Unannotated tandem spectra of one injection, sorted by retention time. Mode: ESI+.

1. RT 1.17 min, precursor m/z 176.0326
164.9294 / 60
155.0528 / 51
151.0251 / 66
147.0045 / 223
146.0046 / 366
141.0223 / 66
138.9962 / 114
138.9526 / 58
138.0005 / 140
136.9993 / 999
132.9614 / 47
130.0017 / 51
127.0013 / 63
125.0122 / 109
116.0040 / 212
108.9937 / 60
107.9989 / 52
107.0803 / 53
107.0487 / 53
106.9991 / 418
104.0074 / 64
101.0029 / 149
100.0747 / 99
99.9878 / 117
97.9926 / 400
97.9664 / 50
97.9014 / 73
90.9826 / 62

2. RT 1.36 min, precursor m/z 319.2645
257.9699 / 61
245.2272 / 61
243.8890 / 80
243.0816 / 52
242.9890 / 67
241.9884 / 51
240.9868 / 717
239.1323 / 80
239.0843 / 72
238.9508 / 57
238.8862 / 63
234.9866 / 63
234.1575 / 69
204.0371 / 72
198.8484 / 70
182.9832 / 66
181.9826 / 72
180.9804 / 162
169.0239 / 82
164.9685 / 55
162.9715 / 999
149.9612 / 60
147.9500 / 57
140.9023 / 52
137.0034 / 65
126.9479 / 88
116.9698 / 85

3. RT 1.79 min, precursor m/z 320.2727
281.1507 / 73
277.2269 / 87
259.0005 / 75
249.1229 / 72
241.9829 / 48
241.0908 / 85
240.9861 / 197
227.1279 / 93
226.9899 / 81
216.0578 / 73
200.9731 / 117
188.1336 / 77
182.0875 / 87
181.0444 / 119
180.9859 / 89
166.9631 / 72
164.9667 / 66
163.9781 / 72
162.9719 / 999
147.9492 / 111
133.9138 / 70

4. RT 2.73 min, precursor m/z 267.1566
265.1087 / 999
249.1446 / 516
233.1092 / 527
231.1251 / 561
225.1405 / 505
225.0569 / 640
223.1294 / 640
221.2249 / 505
212.0425 / 572
208.0708 / 505
195.1370 / 505
189.1338 / 494
187.0594 / 516
186.9565 / 662
180.0120 / 640
179.0601 / 606
177.1301 / 561
174.9508 / 527
171.0611 / 640
167.0684 / 516
162.9399 / 505
156.9000 / 494
151.1235 / 561
144.9492 / 640
124.9891 / 505
119.0844 / 494
110.9747 / 494
99.0452 / 516

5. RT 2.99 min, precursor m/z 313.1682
311.1646 / 50
305.1161 / 43
303.0928 / 47
297.1907 / 45
294.2368 / 47
281.1744 / 125
274.1075 / 42
274.0680 / 44
243.1181 / 47
238.1364 / 58
237.1091 / 244
236.1243 / 999
234.1028 / 41
228.0615 / 61
209.0771 / 82
207.1017 / 44
201.0576 / 47
193.0845 / 46
190.0573 / 42
158.0464 / 44
156.1382 / 43
151.0795 / 44
139.0376 / 50
137.0998 / 41
128.0596 / 52
118.0680 / 42
116.9548 / 54
101.0009 / 44

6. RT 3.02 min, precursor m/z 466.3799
463.2234 / 85
449.2918 / 109
448.3018 / 164
446.1793 / 103
431.2961 / 190
430.2938 / 589
414.2874 / 107
413.2844 / 234
412.2812 / 999
391.2109 / 92
387.1713 / 123
337.2509 / 225
287.0747 / 98
261.1508 / 105
251.1136 / 114
249.1075 / 113
241.1514 / 114
239.1439 / 115
228.1831 / 84
227.1460 / 190
223.1474 / 173
223.1246 / 84
185.0941 / 102
173.0975 / 139
158.0765 / 200
146.1027 / 84
121.0996 / 168
109.0981 / 140

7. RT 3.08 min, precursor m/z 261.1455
259.1265 / 205
246.0718 / 214
245.0695 / 999
217.0742 / 377
213.0150 / 107
208.1202 / 114
205.0831 / 114
202.0971 / 159
201.0870 / 257
199.0968 / 164
193.0656 / 105
189.0550 / 127
186.9538 / 107
185.1140 / 202
184.0859 / 107
179.1068 / 203
171.0585 / 225
119.0831 / 146
115.0710 / 150
115.0539 / 130
107.0872 / 107

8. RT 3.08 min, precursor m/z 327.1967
325.1619 / 999
294.1355 / 349
279.1194 / 356
278.1253 / 356
277.0783 / 370
263.1362 / 342
261.1770 / 404
251.1382 / 452
249.1462 / 445
249.0990 / 664
246.0889 / 363
213.0796 / 349
192.1128 / 363
191.1458 / 493
190.1319 / 397
189.0440 / 397
188.0767 / 356
171.0824 / 370
171.0642 / 404
165.1233 / 377
157.0451 / 383
151.1166 / 397
150.0640 / 329
139.0732 / 383
128.0562 / 417
123.0767 / 349
113.0941 / 329
107.8526 / 356

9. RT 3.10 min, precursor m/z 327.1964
325.1549 / 509
297.1223 / 308
292.1690 / 308
287.1662 / 345
287.1258 / 320
273.0383 / 314
269.1521 / 628
261.1081 / 477
247.1264 / 509
242.1028 / 352
223.0939 / 999
219.1283 / 327
193.0546 / 333
181.0929 / 314
179.0339 / 352
175.0773 / 320
174.0706 / 314
173.0978 / 308
169.1201 / 389
160.0899 / 358
159.0818 / 333
154.9943 / 320
137.0906 / 352
137.0015 / 333
128.9608 / 352
110.9541 / 301
105.0315 / 371
88.0086 / 339

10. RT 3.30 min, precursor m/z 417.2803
415.1998 / 700
386.1797 / 380
347.1518 / 723
343.1161 / 469
342.6759 / 417
340.0995 / 395
327.1573 / 760
305.2068 / 388
300.1242 / 410
285.1818 / 395
283.1133 / 380
279.0877 / 544
275.0906 / 797
248.1251 / 440
236.1253 / 999
235.0961 / 537
227.1160 / 395
215.1287 / 410
206.9731 / 432
200.0573 / 380
198.0889 / 402
168.0785 / 500
167.0918 / 388
165.1066 / 380
157.0962 / 507
155.1031 / 417
145.1005 / 373
145.0645 / 417

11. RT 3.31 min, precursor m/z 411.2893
407.1377 / 358
393.2161 / 385
360.1305 / 365
355.1892 / 439
344.6868 / 432
338.1963 / 425
336.1819 / 378
332.1992 / 365
332.1879 / 378
326.1690 / 891
280.1435 / 486
252.1256 / 621
251.1251 / 999
243.1565 / 371
215.1346 / 365
213.1251 / 567
204.0574 / 365
183.1186 / 452
175.1302 / 412
169.0216 / 398
168.0941 / 425
167.1073 / 608
163.1104 / 371
149.1146 / 398
145.1125 / 405
133.0976 / 473
118.9500 / 398
109.1190 / 358

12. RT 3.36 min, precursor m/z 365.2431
363.2602 / 486
363.1746 / 779
335.0412 / 320
329.1700 / 574
326.1615 / 326
319.1356 / 408
318.1314 / 464
317.1352 / 999
316.1471 / 320
311.1564 / 464
299.1242 / 353
287.1623 / 519
245.1110 / 425
240.0629 / 359
221.1196 / 514
214.0004 / 353
207.0993 / 436
206.0855 / 408
205.0841 / 397
203.1446 / 519
199.0697 / 348
175.7996 / 337
173.0818 / 370
167.0351 / 381
165.0533 / 491
123.0389 / 320
120.0136 / 309
119.0823 / 458

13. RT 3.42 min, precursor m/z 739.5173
737.3909 / 137
737.3500 / 110
735.4166 / 135
578.1552 / 112
551.1309 / 126
498.1339 / 103
415.2263 / 108
407.6791 / 101
401.1875 / 134
389.1862 / 137
383.2009 / 122
382.2075 / 165
381.2003 / 999
359.2163 / 108
336.2063 / 163
329.1753 / 149
271.0287 / 108
249.1540 / 120
237.1116 / 103
217.0898 / 105
201.0885 / 99
191.0737 / 143
180.1074 / 128
150.1010 / 103
149.0966 / 260
138.0934 / 103
121.1047 / 99
109.1006 / 132

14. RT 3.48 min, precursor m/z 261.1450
259.1625 / 848
259.0866 / 999
258.2201 / 416
237.1124 / 379
218.1667 / 394
218.0932 / 484
217.1010 / 439
203.1007 / 454
203.0780 / 401
200.9199 / 439
200.0773 / 379
195.0891 / 500
191.0743 / 379
181.1210 / 371
180.9698 / 454
179.0862 / 401
176.9206 / 401
176.0297 / 401
174.0786 / 431
172.0521 / 401
162.9709 / 401
161.0970 / 833
159.0818 / 371
156.0928 / 363
145.0568 / 401
142.0721 / 371
139.9641 / 379
119.0891 / 386

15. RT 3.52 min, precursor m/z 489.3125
487.2345 / 121
429.1565 / 223
412.1528 / 253
411.1501 / 999
356.2321 / 99
355.0874 / 201
351.1277 / 132
337.1294 / 115
331.1470 / 138
322.1344 / 121
321.1376 / 177
318.7820 / 99
313.0984 / 229
312.0841 / 95
299.0289 / 95
295.0815 / 251
291.1127 / 125
287.0915 / 149
277.1244 / 99
277.0748 / 307
267.1230 / 99
257.0802 / 99
242.0715 / 108
239.0158 / 134
235.0694 / 99
203.0011 / 138
176.9707 / 95
147.0415 / 156

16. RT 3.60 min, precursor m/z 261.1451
259.1272 / 908
255.9505 / 454
245.1555 / 505
241.1709 / 666
232.1003 / 464
229.0452 / 505
227.1636 / 505
222.0723 / 555
220.0808 / 515
219.9510 / 555
219.1017 / 999
210.1005 / 827
201.0490 / 494
189.1584 / 474
189.1228 / 494
189.0653 / 616
186.9221 / 474
183.0984 / 494
181.1245 / 494
181.0816 / 444
166.8960 / 515
164.1131 / 454
159.0788 / 484
154.1674 / 454
153.9747 / 444
142.0242 / 454
136.0802 / 555
101.0636 / 464

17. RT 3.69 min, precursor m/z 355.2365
340.2081 / 505
337.0074 / 298
323.1678 / 438
319.0962 / 325
315.1605 / 314
311.1282 / 298
299.1980 / 460
296.1787 / 292
295.1680 / 999
293.1228 / 387
281.1681 / 657
280.1837 / 399
277.1761 / 545
275.1266 / 281
275.0606 / 460
255.1407 / 309
249.1479 / 292
243.1386 / 494
231.1041 / 292
212.0890 / 298
211.0960 / 309
201.0717 / 303
199.1455 / 281
177.0896 / 281
165.0246 / 281
146.0103 / 325
134.0519 / 281
116.0720 / 320

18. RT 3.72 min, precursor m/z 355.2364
335.1889 / 313
322.2125 / 307
318.2133 / 367
315.1463 / 307
315.1145 / 296
314.1367 / 290
308.1619 / 349
299.2018 / 301
295.1693 / 999
283.1015 / 307
281.1778 / 432
254.9963 / 301
247.2416 / 301
244.8535 / 296
243.0413 / 284
215.1401 / 426
198.0943 / 307
189.0862 / 296
178.1000 / 343
177.0886 / 414
169.0679 / 290
143.0888 / 284
135.8645 / 337
135.1153 / 378
133.0970 / 290
109.0627 / 296
105.0761 / 307
92.0605 / 343

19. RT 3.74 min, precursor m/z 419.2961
417.2208 / 999
410.1954 / 174
383.1862 / 180
381.1981 / 162
377.1330 / 159
375.1802 / 189
373.1952 / 192
359.1748 / 207
345.2155 / 165
339.1923 / 168
335.1946 / 177
325.2389 / 165
285.1260 / 171
275.1139 / 186
239.1207 / 165
238.0938 / 171
222.1410 / 180
222.0372 / 159
215.0938 / 168
209.1369 / 159
198.1059 / 162
179.0365 / 168
178.1429 / 162
177.0926 / 171
160.0772 / 159
133.1022 / 204
127.0245 / 165
121.0647 / 174

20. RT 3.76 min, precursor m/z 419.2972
417.2272 / 999
402.2403 / 157
402.1301 / 143
371.1589 / 160
358.1960 / 193
357.1338 / 143
349.1897 / 163
345.2057 / 163
341.1824 / 166
332.1522 / 171
319.1734 / 146
316.6717 / 155
311.2027 / 163
281.1764 / 155
280.1477 / 146
279.1261 / 152
274.1675 / 152
271.0263 / 157
253.1825 / 204
239.1210 / 538
233.1695 / 143
223.1003 / 138
177.0842 / 149
173.1476 / 155
163.0712 / 215
125.0918 / 182
125.0607 / 138
102.0969 / 157

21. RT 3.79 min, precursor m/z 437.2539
434.2882 / 490
399.2141 / 653
390.9113 / 528
372.1987 / 749
359.2085 / 538
358.1998 / 672
357.2033 / 999
353.1854 / 442
341.6568 / 442
341.2105 / 470
326.1371 / 470
324.1586 / 461
319.2054 / 615
294.1249 / 451
292.8873 / 451
285.0636 / 759
269.1271 / 461
239.1116 / 451
232.0948 / 528
231.0968 / 451
229.1218 / 615
213.0923 / 470
197.0402 / 442
161.0912 / 461
155.0637 / 509
132.9967 / 500
109.1025 / 480
98.9722 / 480

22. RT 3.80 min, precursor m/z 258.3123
241.0913 / 494
240.9986 / 620
236.9377 / 482
221.1983 / 586
221.1043 / 505
218.0961 / 494
201.0948 / 494
201.0750 / 574
198.9108 / 562
198.1312 / 528
189.0687 / 494
185.1313 / 482
184.0833 / 574
181.9617 / 528
179.9570 / 758
175.1304 / 551
170.8690 / 551
167.0072 / 735
165.0173 / 999
154.9820 / 574
153.0703 / 551
141.0658 / 528
134.9516 / 861
128.0585 / 494
123.1121 / 505
119.0881 / 528
100.9860 / 574
95.0850 / 528

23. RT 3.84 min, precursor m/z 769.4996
708.9911 / 101
663.2692 / 101
605.2988 / 103
439.1960 / 140
438.1949 / 370
437.1922 / 999
430.9061 / 103
418.1255 / 105
414.2887 / 105
411.2643 / 114
409.2327 / 105
402.0460 / 93
374.2015 / 93
355.1906 / 258
345.1970 / 105
336.1682 / 112
295.2042 / 91
255.1653 / 91
231.1408 / 97
230.1343 / 91
209.1319 / 101
195.1321 / 99
173.1318 / 99
163.0368 / 93
149.0936 / 153
135.0772 / 107
125.0606 / 93
105.0722 / 93

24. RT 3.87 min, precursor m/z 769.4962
695.4103 / 74
636.9189 / 46
529.1257 / 43
503.9298 / 44
439.2506 / 47
439.1937 / 64
438.1991 / 257
437.1921 / 999
435.3038 / 49
435.2623 / 44
421.2040 / 43
419.2649 / 64
356.1936 / 46
355.1884 / 161
354.2250 / 46
330.2137 / 46
319.0055 / 53
305.2170 / 48
302.7811 / 50
297.1479 / 73
271.1354 / 44
268.1436 / 49
247.1384 / 52
203.1456 / 42
199.1068 / 42
191.1013 / 51
185.0561 / 45
167.1019 / 45

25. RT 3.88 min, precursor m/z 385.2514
383.2294 / 469
383.1719 / 545
342.6753 / 392
326.1816 / 561
325.1744 / 999
312.1537 / 354
310.1633 / 553
308.9203 / 384
306.1945 / 354
305.1711 / 830
268.1479 / 354
255.9059 / 407
249.0903 / 415
230.9556 / 369
225.1288 / 377
217.0503 / 354
205.0752 / 446
195.0111 / 369
176.0317 / 377
169.1196 / 377
157.1020 / 384
147.0851 / 415
146.0703 / 423
145.0762 / 346
121.0973 / 354
110.0562 / 384
109.0959 / 346
99.0412 / 354

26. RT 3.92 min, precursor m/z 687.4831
685.3796 / 71
684.3608 / 68
668.3598 / 57
590.2537 / 61
467.1490 / 67
443.2316 / 58
441.9732 / 60
435.2047 / 69
372.2596 / 60
359.2283 / 54
357.1901 / 67
356.1948 / 225
355.1862 / 999
353.2722 / 80
349.2575 / 61
339.2034 / 83
334.1678 / 58
313.1890 / 67
308.1449 / 59
307.1884 / 59
297.1435 / 125
263.1617 / 54
252.1129 / 70
232.2463 / 67
213.1310 / 54
193.0543 / 54
175.1101 / 58
59.0119 / 54

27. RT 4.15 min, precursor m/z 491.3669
489.2628 / 112
459.2557 / 100
443.2117 / 87
438.2858 / 125
432.1909 / 85
407.1489 / 90
374.2044 / 102
355.1843 / 92
345.6993 / 127
301.1279 / 98
280.1935 / 92
275.1651 / 92
261.1795 / 92
260.1761 / 144
260.1256 / 87
259.2076 / 106
259.1647 / 999
241.1987 / 92
240.1737 / 96
237.0412 / 119
225.0808 / 121
188.0857 / 158
171.0767 / 90
162.1001 / 87
149.1021 / 87
145.0619 / 85
108.0383 / 131
59.0439 / 110

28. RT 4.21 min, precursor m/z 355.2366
353.2599 / 999
352.2464 / 346
339.1812 / 531
335.1906 / 346
315.1182 / 359
305.1302 / 359
300.1413 / 320
299.1537 / 474
295.1653 / 455
293.1592 / 410
293.0660 / 487
278.0824 / 339
277.1672 / 327
275.0673 / 339
269.1157 / 320
250.9102 / 327
238.0843 / 333
224.1206 / 346
207.0916 / 378
191.1619 / 359
185.1202 / 339
179.0842 / 403
173.0949 / 359
169.0810 / 378
168.9568 / 391
147.0800 / 339
146.9956 / 378
131.0872 / 327

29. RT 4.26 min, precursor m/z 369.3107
352.2538 / 251
351.2480 / 484
336.8797 / 169
334.0920 / 508
331.1620 / 169
321.1241 / 159
297.8426 / 177
296.1930 / 162
296.1278 / 180
295.1872 / 999
291.1896 / 187
291.1556 / 162
283.1297 / 212
275.1664 / 169
275.0706 / 198
267.0629 / 177
254.1884 / 191
238.1549 / 169
233.1174 / 184
215.0644 / 166
203.1428 / 180
197.1152 / 159
179.1125 / 173
141.0466 / 212
121.1084 / 162
120.0529 / 173
113.0226 / 166
95.0887 / 208

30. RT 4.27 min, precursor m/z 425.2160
423.3172 / 391
422.2335 / 356
411.1972 / 382
399.2490 / 426
387.2480 / 391
380.0406 / 356
377.4611 / 434
367.6888 / 374
363.2413 / 408
359.1790 / 356
349.1978 / 408
347.1008 / 400
344.1842 / 591
338.0965 / 547
335.0886 / 356
334.0911 / 434
296.1346 / 382
294.1277 / 356
259.0939 / 999
229.1900 / 374
189.0354 / 382
180.0816 / 365
179.1028 / 348
175.0800 / 348
145.1054 / 469
125.0958 / 356
105.0497 / 460
105.0272 / 443

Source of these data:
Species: Cyanobacteria
Instrument: maXis
Preparation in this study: Cyanobacterial extracts fractionated in 96-well plates, analyzed by LC-ESI-qToF MS/MS on a maXis instrument.
Sample: method: LC-ESI-qToF MS/MS, maXis
Project: Cyanobacteria
